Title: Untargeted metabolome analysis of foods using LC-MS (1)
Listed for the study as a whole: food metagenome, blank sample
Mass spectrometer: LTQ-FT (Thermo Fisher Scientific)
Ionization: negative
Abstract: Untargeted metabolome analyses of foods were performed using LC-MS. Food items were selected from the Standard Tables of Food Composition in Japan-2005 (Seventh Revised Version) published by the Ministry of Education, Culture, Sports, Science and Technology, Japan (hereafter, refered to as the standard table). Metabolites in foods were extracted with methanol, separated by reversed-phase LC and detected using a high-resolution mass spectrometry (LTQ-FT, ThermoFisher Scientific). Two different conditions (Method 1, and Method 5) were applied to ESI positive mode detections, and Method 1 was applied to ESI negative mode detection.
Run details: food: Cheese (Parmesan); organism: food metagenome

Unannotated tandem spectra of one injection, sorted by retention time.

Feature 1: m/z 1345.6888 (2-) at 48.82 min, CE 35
	659.4868 81
	1006.5380 185
	1017.5448 180
	1114.5825 999
	1213.2186 53
	1223.7267 86
	1225.6410 91
	1242.6821 144
	1260.4667 295
	1272.3916 294
	1281.1571 836
	1316.0104 92
	1324.6655 275
	1328.1626 258
	1333.7888 60
	1412.9152 77
	1413.6976 112
	1429.6750 159
	1430.7931 434
	1447.7115 69
	1516.7366 49
	1540.6968 130
	1541.6967 63
	1558.7533 889
	1559.7205 55
	1576.7823 100
	1656.6836 54
	1982.1849 184

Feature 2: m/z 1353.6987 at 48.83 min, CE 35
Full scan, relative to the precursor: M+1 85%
	733.4456 47
	960.4868 52
	977.5403 56
	1050.5062 64
	1171.6936 47
	1188.6605 132
	1197.5930 80
	1293.7195 62
	1311.6849 336
	1318.6812 117
	1335.7987 345
	1336.7300 999

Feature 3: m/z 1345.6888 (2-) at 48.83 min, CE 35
	659.3239 144
	1006.9663 263
	1017.6267 209
	1018.5913 132
	1114.5801 923
	1115.6357 799
	1116.6304 128
	1242.5950 125
	1260.6602 274
	1261.6050 212
	1272.5862 157
	1273.4424 351
	1281.6530 999
	1282.3448 693
	1316.4810 128
	1325.4260 460
	1328.6049 418
	1329.3726 235
	1413.7269 148
	1414.7239 184
	1430.6515 359
	1431.7347 384
	1432.7054 134
	1541.7040 128
	1558.7527 484
	1559.7430 879
	1560.7793 296
	1577.7454 153

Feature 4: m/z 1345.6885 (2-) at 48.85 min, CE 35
	659.5519 67
	1007.2848 152
	1017.5691 120
	1018.6195 71
	1114.5874 640
	1115.5645 376
	1116.6158 89
	1224.2139 141
	1243.6830 61
	1260.7819 203
	1261.7283 92
	1272.3071 63
	1273.0559 252
	1281.7070 999
	1316.4561 81
	1320.0752 72
	1325.0791 202
	1325.7869 94
	1328.5002 236
	1329.1694 88
	1413.7345 65
	1414.6339 72
	1430.7657 260
	1431.6787 153
	1541.7939 79
	1558.8590 513
	1559.7755 449
	1560.8767 91

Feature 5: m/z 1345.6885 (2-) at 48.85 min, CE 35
	659.4242 70
	1006.6208 165
	1017.6364 186
	1114.5685 999
	1150.1726 45
	1204.4636 59
	1223.6040 87
	1242.5721 127
	1260.1666 130
	1260.8129 171
	1272.3915 215
	1281.1453 760
	1301.6877 53
	1314.9254 47
	1316.2341 61
	1319.4696 58
	1324.6750 263
	1328.0223 195
	1328.7220 55
	1413.6359 144
	1429.6506 142
	1430.6965 339
	1540.7157 75
	1541.8102 54
	1558.7618 852
	1576.7683 118
	1656.7557 49
	1884.9885 49

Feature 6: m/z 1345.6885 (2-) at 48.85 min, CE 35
	659.3386 79
	1006.8444 169
	1007.5573 111
	1017.6472 122
	1018.7051 99
	1114.5645 527
	1115.6113 478
	1116.5654 100
	1224.3564 98
	1243.6704 68
	1260.6201 139
	1261.6167 114
	1273.0272 263
	1281.8821 999
	1282.8069 83
	1325.4148 272
	1328.5778 196
	1329.2845 180
	1413.7513 74
	1414.7301 71
	1429.6957 63
	1430.7251 210
	1431.7540 218
	1432.7705 87
	1558.7463 285
	1559.7546 559
	1560.7740 198
	1577.7804 80

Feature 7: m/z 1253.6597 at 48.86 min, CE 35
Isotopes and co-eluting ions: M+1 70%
	358.3147 42
	408.3421 112
	473.3043 91
	893.5891 238
	894.6771 76
	1060.6611 127
	1104.5967 273
	1191.6985 60
	1235.5852 999

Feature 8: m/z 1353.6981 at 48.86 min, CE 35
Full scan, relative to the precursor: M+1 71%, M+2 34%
	1171.5021 50
	1188.6156 96
	1197.6078 55
	1311.6689 278
	1312.6229 90
	1318.6639 81
	1319.6313 46
	1335.6726 268
	1336.6401 999
	1337.6475 269

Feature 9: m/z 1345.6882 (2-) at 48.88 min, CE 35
	659.3893 81
	1006.8611 171
	1017.5090 92
	1018.6570 109
	1114.5520 564
	1115.5815 526
	1116.5872 102
	1224.2069 80
	1243.6250 76
	1260.7361 170
	1261.6549 125
	1273.0535 249
	1281.8474 999
	1282.8673 74
	1316.5002 117
	1325.2152 145
	1325.9260 126
	1328.4192 221
	1329.2932 205
	1413.7393 80
	1414.7278 96
	1430.7635 211
	1431.7335 194
	1432.7982 82
	1541.6953 80
	1558.7385 299
	1559.7207 504
	1560.7650 183

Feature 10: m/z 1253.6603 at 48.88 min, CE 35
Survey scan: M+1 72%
	358.1878 46
	408.3552 84
	473.2387 113
	893.5347 269
	894.6093 85
	1060.6704 179
	1104.5132 230
	1191.6802 78
	1235.6271 999

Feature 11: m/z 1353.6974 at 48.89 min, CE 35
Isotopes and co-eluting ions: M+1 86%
	977.5906 63
	1188.6733 92
	1197.6326 46
	1311.6194 260
	1312.6289 84
	1318.7745 60
	1319.6899 44
	1335.6501 245
	1336.6855 999
	1337.6366 359

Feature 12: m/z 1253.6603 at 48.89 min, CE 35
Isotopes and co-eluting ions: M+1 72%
	358.2281 82
	408.3134 95
	473.2763 144
	779.4641 49
	893.5648 340
	894.5679 186
	1060.6307 163
	1061.5439 63
	1104.6025 279
	1105.6760 110
	1191.6517 63
	1192.8092 41
	1235.6277 999
	1236.6033 489

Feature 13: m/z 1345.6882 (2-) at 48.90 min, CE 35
	1007.4725 227
	1017.4956 121
	1018.5909 163
	1019.6768 97
	1114.6302 459
	1115.6066 635
	1116.6079 354
	1224.6902 85
	1260.8325 156
	1261.7029 250
	1273.1179 181
	1273.8396 221
	1282.1750 999
	1282.8435 645
	1316.5917 104
	1325.9052 374
	1329.2086 231
	1329.9132 268
	1414.7968 110
	1430.7419 158
	1431.7611 271
	1432.7253 163
	1433.8328 95
	1542.6478 88
	1558.7291 223
	1559.7745 532
	1560.7264 565
	1561.7632 171

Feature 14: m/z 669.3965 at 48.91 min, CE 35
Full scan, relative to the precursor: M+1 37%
	199.1693 184
	243.1975 54
	276.2651 78
	277.2260 43
	293.7037 45
	294.3061 338
	296.3152 67
	311.2190 58
	340.1930 68
	471.3723 568
	494.4206 263
	520.3972 471
	538.3787 999
	625.5125 42

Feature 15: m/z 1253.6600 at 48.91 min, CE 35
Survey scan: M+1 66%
	358.2101 50
	408.3387 77
	473.3372 91
	779.4492 61
	893.5973 318
	894.6973 46
	1060.6218 155
	1104.5221 287
	1191.6777 54
	1235.6035 999

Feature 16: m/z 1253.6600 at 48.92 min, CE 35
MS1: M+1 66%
	358.2360 70
	408.3758 105
	473.2166 178
	779.3569 42
	893.5039 313
	894.5684 221
	1055.5795 47
	1060.5667 140
	1061.6941 100
	1104.5408 294
	1105.6008 169
	1191.6279 71
	1192.7708 41
	1235.6343 999
	1236.6222 660

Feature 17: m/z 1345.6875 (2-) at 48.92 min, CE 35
	659.3868 107
	1006.9865 123
	1007.7520 152
	1018.6162 105
	1114.6134 403
	1115.5952 601
	1116.5887 290
	1243.6581 87
	1260.7484 117
	1261.6625 186
	1273.5203 340
	1274.4346 86
	1282.1824 999
	1282.8551 308
	1317.3647 102
	1325.6110 284
	1326.3257 148
	1329.0669 374
	1329.8943 181
	1414.6475 132
	1430.7756 176
	1431.7404 289
	1432.7598 184
	1558.9210 204
	1559.8016 425
	1560.7455 420
	1561.7495 165
	1990.4135 289

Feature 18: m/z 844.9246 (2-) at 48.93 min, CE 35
	666.4614 92
	667.1055 47
	706.3906 134
	707.0391 73
	715.1699 999
	722.1766 50
	770.1756 109
	779.1714 995
	780.2267 76
	787.9137 59
	1299.7306 93

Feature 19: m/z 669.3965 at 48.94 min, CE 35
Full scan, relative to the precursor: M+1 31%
	199.1127 137
	243.0481 48
	276.2213 63
	294.3068 261
	296.1666 61
	311.3503 63
	340.2853 44
	374.3279 51
	390.3246 49
	471.4490 572
	494.4874 272
	520.4018 560
	538.3656 999
	625.6307 42

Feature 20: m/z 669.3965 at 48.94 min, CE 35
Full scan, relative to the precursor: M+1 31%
	199.2072 140
	243.1607 58
	276.1854 72
	294.2272 326
	295.2952 56
	296.2112 59
	311.2837 62
	340.2521 79
	374.3886 45
	471.3452 563
	472.3782 153
	494.4362 298
	495.4773 88
	520.3896 423
	521.3569 142
	538.3824 999
	539.4457 296
	625.5402 43

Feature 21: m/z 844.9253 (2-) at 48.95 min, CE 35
	666.6095 97
	706.3251 202
	707.0545 42
	714.4929 46
	715.2014 761
	722.1032 77
	770.1526 82
	779.0973 999
	780.6311 93
	788.1151 86
	827.4490 67
	1299.6885 113

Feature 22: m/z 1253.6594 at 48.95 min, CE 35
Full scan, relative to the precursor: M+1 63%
	358.1954 62
	390.4059 44
	408.3648 135
	473.3212 154
	779.4346 45
	893.5577 302
	894.5802 190
	1060.6053 138
	1061.7390 89
	1104.5674 311
	1105.5461 144
	1191.6689 66
	1192.7395 63
	1235.6215 999
	1236.5842 556

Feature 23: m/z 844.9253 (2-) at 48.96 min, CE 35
	666.7288 106
	706.3463 161
	707.0489 44
	715.1746 891
	722.1774 86
	770.2598 130
	779.2151 999
	780.8614 74
	788.2075 110
	827.3257 40
	1299.6208 97

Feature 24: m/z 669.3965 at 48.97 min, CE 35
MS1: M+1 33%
	199.0752 140
	243.1602 60
	276.1552 47
	294.2031 307
	296.2083 52
	311.2337 42
	340.2792 64
	374.3666 50
	471.4377 575
	494.4519 259
	520.3748 400
	538.3869 999
	625.4880 60

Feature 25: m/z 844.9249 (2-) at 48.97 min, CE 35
	666.4877 127
	706.4565 140
	707.1107 59
	715.0757 999
	722.0818 72
	770.1921 126
	778.9614 837
	779.6336 191
	780.5084 53
	787.9279 85
	827.7245 72
	1299.6239 102
	1333.6978 46

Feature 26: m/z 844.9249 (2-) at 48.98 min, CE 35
	666.5910 73
	706.2875 100
	706.9106 104
	715.2150 968
	716.0261 53
	722.1032 51
	770.1859 117
	779.1882 999
	780.1740 70
	788.2062 87
	828.0122 48
	1299.6996 88

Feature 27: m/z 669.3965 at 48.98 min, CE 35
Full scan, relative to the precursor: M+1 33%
	199.1839 140
	243.2372 51
	276.2906 49
	294.2082 354
	295.2591 47
	296.2914 49
	311.1924 59
	340.2644 71
	374.2380 52
	471.3286 567
	472.4153 130
	494.4568 289
	495.3997 61
	520.3895 440
	521.4633 119
	538.3814 999
	539.4725 245
	625.4056 43

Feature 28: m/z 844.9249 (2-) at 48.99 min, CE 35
	666.4594 41
	667.2902 61
	684.4423 41
	706.2998 111
	707.0821 120
	715.2349 929
	716.0330 106
	722.2007 77
	770.2697 134
	771.1635 44
	779.1771 999
	779.9862 170
	780.6530 92
	788.2468 87
	824.2568 40
	1299.5695 62
	1300.6106 42

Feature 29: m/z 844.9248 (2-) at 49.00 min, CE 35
	666.5010 104
	706.0175 48
	706.6766 160
	715.0720 860
	722.1332 74
	770.1280 129
	779.0975 999
	780.6447 62
	787.9750 73
	827.3146 54
	1299.7454 100
	1333.7220 48

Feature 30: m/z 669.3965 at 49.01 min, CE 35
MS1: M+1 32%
	199.1041 134
	243.1825 51
	276.2626 67
	277.2682 44
	294.2881 314
	295.2534 48
	296.3142 47
	311.2297 47
	340.3344 87
	374.3434 51
	471.3724 553
	472.4106 139
	494.4304 263
	495.4327 74
	520.3499 418
	521.3702 150
	538.3474 999
	539.4197 286
	625.4793 41

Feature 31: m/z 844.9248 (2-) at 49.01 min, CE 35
	666.6484 103
	706.5972 173
	714.9944 442
	715.6260 520
	722.2388 56
	770.2430 154
	779.2198 999
	780.1138 163
	788.2857 108
	827.3635 61
	1299.6959 73
	1300.7350 42

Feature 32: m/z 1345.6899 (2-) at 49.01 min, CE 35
	659.5013 141
	1007.5271 480
	1017.6011 119
	1018.5848 171
	1114.6003 727
	1115.6195 999
	1116.6205 537
	1225.0706 137
	1243.7400 139
	1260.7128 122
	1261.5989 291
	1262.6365 143
	1273.1278 225
	1273.9038 408
	1282.1863 968
	1282.9215 708
	1317.3293 202
	1325.9121 435
	1329.0809 440
	1329.9407 287
	1430.7074 306
	1431.7428 372
	1432.8080 269
	1542.7855 149
	1558.8544 289
	1559.7526 587
	1560.7153 777
	1561.8362 257

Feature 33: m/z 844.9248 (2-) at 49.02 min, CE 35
	666.8914 57
	706.3111 44
	707.0277 93
	707.7261 44
	715.4431 648
	716.1270 227
	770.6865 140
	779.5861 999
	780.6945 111
	788.5671 69
	827.7620 47
	1300.6228 62

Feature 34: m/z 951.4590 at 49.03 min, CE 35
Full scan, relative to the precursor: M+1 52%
	392.2424 46
	415.3863 53
	689.5508 66
	707.5515 129
	822.4556 999
	889.4508 43
	907.4907 65
	933.3968 243

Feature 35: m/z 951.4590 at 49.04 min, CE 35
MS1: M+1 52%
	348.3126 44
	392.1589 70
	415.3338 43
	689.4626 70
	707.4544 141
	708.4643 67
	822.4809 999
	823.5704 528
	889.4383 48
	907.5358 48
	933.4534 254
	934.4557 141

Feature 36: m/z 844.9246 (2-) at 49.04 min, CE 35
	667.1957 53
	706.2849 100
	707.0746 98
	714.9742 441
	715.6189 441
	722.2508 49
	770.2554 135
	779.1519 999
	780.0934 209
	781.1693 41
	787.8767 58
	788.6779 55
	824.2091 46
	827.6154 46
	1299.5707 58
	1300.6813 57

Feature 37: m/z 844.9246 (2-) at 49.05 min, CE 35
	666.8737 72
	706.4190 51
	707.1428 143
	715.5542 828
	716.5323 90
	722.5995 61
	770.4714 70
	771.1055 73
	779.5917 999
	780.7044 96
	788.7388 77
	1300.6959 59

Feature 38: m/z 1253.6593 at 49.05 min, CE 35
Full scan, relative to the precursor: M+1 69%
	358.1850 52
	408.3559 67
	409.5008 45
	473.4446 60
	893.3677 94
	894.6178 243
	895.5509 100
	1023.1191 52
	1056.5520 56
	1061.6023 111
	1104.5322 63
	1105.6147 331
	1106.5815 89
	1192.6627 43
	1236.5645 999
	1237.5754 387

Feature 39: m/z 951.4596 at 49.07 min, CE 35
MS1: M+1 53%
	392.1988 50
	415.4056 46
	689.4075 84
	707.5184 163
	822.4476 999
	907.5706 49
	933.4109 256

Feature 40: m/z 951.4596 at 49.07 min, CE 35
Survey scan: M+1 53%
	348.3290 40
	392.1522 64
	415.3793 55
	689.3719 68
	707.4506 137
	708.4612 72
	822.4528 999
	823.5042 561
	908.5856 52
	933.4182 233
	934.4321 156

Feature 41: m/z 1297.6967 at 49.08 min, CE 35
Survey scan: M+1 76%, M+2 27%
	438.4843 91
	495.5563 160
	557.5236 71
	606.5068 44
	687.6073 130
	836.5664 201
	893.5975 250
	899.5452 999
	996.5265 434
	1004.6267 86
	1021.6204 62
	1279.6465 386
	1280.6506 299

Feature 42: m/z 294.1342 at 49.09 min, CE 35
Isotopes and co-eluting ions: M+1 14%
	119.0134 95
	130.0768 219
	162.9742 46
	180.0368 243
	188.0718 171
	250.2486 999

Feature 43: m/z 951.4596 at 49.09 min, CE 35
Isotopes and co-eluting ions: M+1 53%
	348.2471 40
	392.3293 42
	393.2736 54
	415.2206 48
	690.5604 54
	707.5945 56
	708.4911 135
	709.4706 93
	822.5905 181
	823.5560 999
	824.6236 651
	890.5441 47
	891.5880 45
	908.4752 61
	909.6470 53
	934.3740 239
	935.4022 169

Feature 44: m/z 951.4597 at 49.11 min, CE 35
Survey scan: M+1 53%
	392.2755 48
	415.2594 56
	689.4637 70
	707.3688 142
	822.4476 999
	889.5627 40
	907.5828 56
	933.3361 240

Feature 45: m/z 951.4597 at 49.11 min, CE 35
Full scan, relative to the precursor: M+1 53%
	348.2750 42
	392.1571 64
	415.3794 41
	689.3954 56
	707.3922 158
	708.4412 75
	822.4753 999
	823.4493 470
	889.4254 64
	907.5808 58
	933.4551 238
	934.5657 119

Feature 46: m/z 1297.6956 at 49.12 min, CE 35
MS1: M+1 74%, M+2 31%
	438.4205 86
	495.4838 142
	557.5023 72
	606.5417 43
	623.5380 42
	687.4915 155
	836.6415 237
	893.5457 269
	899.5607 999
	996.5773 413
	1004.5100 78
	1021.4758 52
	1279.7214 332
	1280.7458 325

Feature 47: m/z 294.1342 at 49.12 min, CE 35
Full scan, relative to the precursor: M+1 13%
	118.9714 89
	130.0909 241
	162.9800 70
	180.0962 268
	188.0549 171
	250.1465 999

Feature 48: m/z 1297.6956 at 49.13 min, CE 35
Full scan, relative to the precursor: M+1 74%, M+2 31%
	397.2166 43
	438.3564 106
	495.4626 157
	557.3751 139
	669.4856 56
	687.4407 173
	836.5104 250
	837.4912 116
	893.5841 266
	894.5985 95
	899.5681 999
	900.6271 395
	996.5463 478
	997.5656 169
	1004.5292 95
	1021.5172 50
	1279.8077 328
	1280.7305 488
	1281.7549 192

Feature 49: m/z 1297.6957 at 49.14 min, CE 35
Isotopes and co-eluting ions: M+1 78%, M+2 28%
	438.3991 115
	495.5096 129
	557.4737 112
	669.4478 54
	687.4457 160
	836.5427 255
	893.5380 258
	899.5402 999
	996.4971 431
	1004.6122 77
	1021.6425 62
	1279.6848 390
	1280.6643 343

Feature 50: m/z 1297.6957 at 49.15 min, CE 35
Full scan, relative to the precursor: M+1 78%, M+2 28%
	397.2274 45
	438.3428 101
	495.4416 133
	557.4344 108
	623.6003 47
	669.5021 69
	687.4982 185
	688.6307 45
	836.5604 297
	837.5658 81
	881.5167 40
	893.5862 243
	894.7028 81
	899.5756 999
	900.5681 399
	996.5172 408
	997.5482 139
	1004.4962 59
	1021.5605 48
	1275.9785 50
	1279.6807 262
	1280.6675 489
	1281.6814 149

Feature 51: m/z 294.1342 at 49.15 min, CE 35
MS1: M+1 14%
	118.9464 112
	130.0427 212
	136.0448 41
	162.9168 56
	180.0178 258
	188.1069 171
	250.2314 999
